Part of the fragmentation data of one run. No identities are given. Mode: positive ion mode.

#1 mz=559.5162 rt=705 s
90.978/0.08,101.097/0.09,120.995/0.11,140.067/0.08,148.950/0.09,150.124/0.09,158.965/0.09,174.953/0.08,181.955/0.08,184.895/0.09,198.121/0.11,216.922/0.12,222.980/0.10,226.123/0.09,226.954/0.08,228.957/0.11,230.988/0.10,284.815/0.16,313.198/0.08,330.843/0.11,377.946/0.09,379.792/0.11,400.235/0.10,435.299/0.09,443.006/0.09,457.276/0.19,459.026/0.08,465.436/0.08,498.414/0.11,515.344/0.10,516.305/0.08,516.355/0.13,557.264/0.10,557.428/0.12,557.804/0.11,559.515/1.00

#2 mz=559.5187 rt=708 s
90.972/0.09,148.052/0.11,151.142/0.10,158.958/0.09,159.967/0.13,184.890/0.08,194.022/0.09,212.950/0.10,216.917/0.15,217.089/0.11,226.982/0.09,230.925/0.09,252.867/0.08,257.953/0.09,262.088/0.08,272.113/0.12,272.966/0.09,273.104/0.08,284.810/0.10,288.945/0.09,303.141/0.11,331.755/0.08,354.841/0.08,366.921/0.10,371.229/0.11,421.230/0.10,457.269/0.08,497.349/0.08,515.313/0.15,531.318/0.09,538.324/0.13,545.357/0.10,546.379/0.09,557.400/0.08,557.433/0.19,559.518/1.00

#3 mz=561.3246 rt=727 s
82.941/0.11,90.977/0.12,107.965/0.09,120.985/0.09,158.022/0.09,163.001/0.14,163.052/0.09,176.064/0.10,186.941/0.12,202.171/0.10,205.914/0.13,218.920/0.23,219.029/0.09,226.018/0.09,226.946/0.12,231.021/0.09,236.929/0.10,241.047/0.10,244.050/0.09,255.046/0.13,269.993/0.13,286.221/0.09,299.983/0.13,308.299/0.10,328.346/0.10,336.296/0.10,371.033/0.09,456.967/0.09,463.209/0.09,469.321/0.12,514.901/0.15,516.341/0.15,559.384/0.62,559.518/1.00,559.584/0.12,561.324/0.75

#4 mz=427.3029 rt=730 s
90.976/0.12,113.096/0.09,134.995/0.12,158.965/0.34,162.051/0.10,162.996/0.10,167.038/0.08,176.066/0.10,177.063/0.14,184.892/0.08,189.054/0.08,190.897/0.13,190.974/0.15,213.017/0.08,226.950/0.15,242.856/0.07,244.949/0.08,254.948/0.08,259.130/0.09,269.996/0.07,275.205/0.07,297.013/0.09,311.895/0.12,321.189/0.07,323.248/0.09,324.324/0.13,346.985/0.09,358.148/0.08,369.385/0.09,371.149/0.07,397.873/0.07,412.889/0.07,425.280/0.10,425.337/0.09,425.368/0.13,427.305/1.00

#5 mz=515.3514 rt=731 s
90.974/0.10,99.021/0.11,107.046/0.11,122.069/0.15,129.110/0.12,135.003/0.13,176.061/0.26,184.892/0.13,189.050/0.11,191.108/0.14,195.000/0.11,205.084/0.14,216.922/0.31,217.107/0.11,227.203/0.11,254.979/0.11,256.262/0.16,275.270/0.13,281.865/0.13,283.257/0.12,309.815/0.11,315.199/0.14,319.782/0.13,320.992/0.12,321.216/0.15,329.023/0.11,336.798/0.12,340.659/0.16,405.129/0.12,426.797/0.11,427.470/0.12,436.971/0.20,469.310/0.19,473.351/0.12,500.118/0.12,515.350/1.00

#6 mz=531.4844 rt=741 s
87.975/0.07,90.878/0.08,90.977/0.23,96.921/0.08,107.967/0.11,125.099/0.09,134.014/0.08,135.001/0.19,158.963/0.23,190.905/0.08,197.079/0.10,226.952/0.17,232.905/0.12,243.944/0.07,256.143/0.07,269.819/0.11,272.120/0.09,279.003/0.08,296.872/0.09,315.160/0.08,329.218/0.09,332.034/0.10,334.811/0.07,399.182/0.10,408.782/0.08,417.250/0.07,452.279/0.10,465.033/0.08,465.779/0.09,474.672/0.07,481.278/0.12,485.294/0.08,506.680/0.07,529.339/0.17,529.376/0.07,531.485/1.00

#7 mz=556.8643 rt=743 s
80.947/0.53,96.929/0.89,121.997/0.50,138.907/0.54,158.968/0.50,162.995/0.48,184.891/0.52,190.933/0.69,218.920/0.85,222.980/0.54,226.951/0.88,233.080/0.64,233.906/0.51,239.149/0.58,263.941/0.48,271.277/0.48,298.044/0.48,313.173/0.50,320.945/0.58,323.125/0.53,344.968/0.55,353.240/0.60,371.006/0.69,372.927/0.48,399.217/0.48,418.956/0.51,420.888/0.53,446.988/0.53,462.703/0.58,509.506/0.58,515.005/0.56,516.074/0.57,553.832/0.67,554.324/0.53,554.390/1.00,555.326/0.52

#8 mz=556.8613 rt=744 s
88.048/0.36,90.974/0.33,113.131/0.30,120.005/0.36,122.938/0.31,184.886/0.32,206.890/0.37,216.924/0.62,222.980/0.36,226.951/1.00,226.996/0.41,228.965/0.30,262.175/0.26,268.101/0.28,268.824/0.33,278.296/0.33,282.289/0.29,283.179/0.33,284.931/0.32,299.309/0.41,303.124/0.30,316.193/0.41,317.947/0.39,322.918/0.34,328.835/0.36,328.998/0.38,329.027/0.42,352.903/0.70,371.146/0.34,387.168/0.27,437.204/0.36,499.372/0.28,509.390/0.29,538.951/0.26,553.361/0.32,554.882/0.58

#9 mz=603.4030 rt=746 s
164.999/0.16,200.951/0.14,202.985/0.12,203.059/0.14,216.919/0.11,218.917/0.12,221.001/0.14,226.955/0.14,230.990/0.13,241.750/0.10,250.290/0.10,260.946/0.13,270.976/0.11,276.881/0.10,276.921/0.10,284.803/0.12,292.938/0.10,297.103/0.11,308.955/0.15,311.921/0.14,326.298/0.16,328.968/0.16,328.993/0.11,342.894/0.16,364.980/0.11,369.878/0.14,385.241/0.11,397.050/0.12,400.966/0.16,405.989/0.11,418.886/0.13,433.007/0.10,469.221/0.10,469.285/0.10,544.975/0.11,603.404/1.00

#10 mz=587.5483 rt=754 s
90.976/0.15,120.007/0.12,149.101/0.12,159.972/0.09,167.179/0.11,181.947/0.11,190.049/0.09,190.925/0.13,191.004/0.12,191.907/0.10,200.955/0.12,216.923/0.19,216.975/0.09,226.953/0.28,243.011/0.09,253.867/0.15,260.973/0.13,275.082/0.11,286.827/0.11,291.868/0.11,300.320/0.09,315.203/0.14,315.973/0.12,352.889/0.09,368.060/0.09,395.841/0.11,396.879/0.10,421.247/0.09,453.967/0.12,454.167/0.12,519.340/0.10,551.442/0.11,565.364/0.14,565.880/0.12,585.413/0.13,587.546/1.00

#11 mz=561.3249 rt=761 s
87.973/0.12,90.975/0.11,142.062/0.13,146.910/0.09,162.051/0.12,171.135/0.13,175.034/0.14,208.888/0.09,213.034/0.13,226.947/0.10,232.911/0.10,303.152/0.09,336.008/0.14,337.854/0.11,357.151/0.09,389.126/0.13,389.334/0.14,399.225/0.09,417.262/0.13,422.280/0.13,444.920/0.10,513.324/0.10,515.318/0.22,515.399/0.09,516.319/0.10,516.364/0.10,520.265/0.10,524.677/0.09,557.025/0.20,558.024/0.12,558.766/0.10,559.330/0.16,559.380/0.74,559.450/0.12,559.516/1.00,561.325/0.78

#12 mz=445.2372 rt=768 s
90.984/0.11,110.034/0.15,162.998/0.08,170.958/0.11,176.079/0.09,183.944/0.08,184.880/0.10,205.078/0.11,226.951/0.10,227.044/0.05,236.137/0.10,240.957/0.08,243.283/0.11,251.024/0.16,252.961/0.11,295.086/0.06,302.708/0.05,306.953/0.10,341.194/0.09,347.039/0.07,353.224/0.09,384.945/0.09,386.182/0.07,399.236/0.18,402.257/0.06,404.385/0.06,426.033/0.14,441.353/0.06,443.274/0.12,443.336/0.15,445.236/1.00

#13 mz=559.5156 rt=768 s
90.976/0.09,134.017/0.11,158.963/0.11,162.054/0.09,184.883/0.11,186.064/0.11,195.097/0.12,211.927/0.09,216.921/0.26,217.892/0.11,218.919/0.12,226.949/0.24,233.964/0.11,283.279/0.13,288.941/0.09,361.193/0.10,364.370/0.11,385.163/0.09,399.240/0.09,417.249/0.09,422.880/0.09,427.096/0.13,435.327/0.18,447.022/0.10,453.395/0.10,487.230/0.16,493.280/0.10,515.301/0.22,515.334/0.10,516.340/0.18,522.247/0.10,525.846/0.09,526.020/0.13,554.989/0.10,557.427/0.11,559.515/1.00

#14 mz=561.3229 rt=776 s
103.016/0.16,112.918/0.11,158.964/0.15,175.134/0.11,184.886/0.12,200.954/0.12,213.150/0.12,216.919/0.13,225.794/0.13,226.116/0.11,288.934/0.11,311.192/0.16,333.974/0.11,335.137/0.11,335.228/0.16,355.125/0.12,358.952/0.23,360.030/0.11,377.215/0.10,380.004/0.16,409.449/0.12,413.247/0.17,459.280/0.14,479.316/0.14,502.762/0.14,515.318/0.37,516.316/0.17,517.307/0.12,536.470/0.16,536.876/0.11,558.455/0.13,558.493/0.11,559.292/0.26,559.379/0.91,559.521/0.47,561.322/1.00

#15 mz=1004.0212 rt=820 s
116.975/0.12,176.978/0.16,222.867/0.11,241.946/0.12,244.917/0.12,247.031/0.19,248.899/0.13,250.904/0.12,266.914/0.12,267.048/0.12,279.950/0.16,286.897/0.10,291.980/0.14,293.930/0.12,304.937/0.11,313.874/0.11,332.935/0.13,335.192/0.10,346.166/0.14,353.180/0.11,365.943/0.10,381.863/0.12,387.782/0.13,475.187/0.10,498.795/0.12,549.897/0.11,590.938/0.15,854.143/0.10,920.540/0.11,933.997/0.12,943.989/1.00,944.991/0.28,945.095/0.14,946.003/0.14,979.985/0.11,994.914/0.14

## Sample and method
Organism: Mus musculus
Mass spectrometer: maXis
Method: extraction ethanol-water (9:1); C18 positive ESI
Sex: female
Health: healthy
Genotype: germ free
Extract: ethanol-water (9:1)
Study: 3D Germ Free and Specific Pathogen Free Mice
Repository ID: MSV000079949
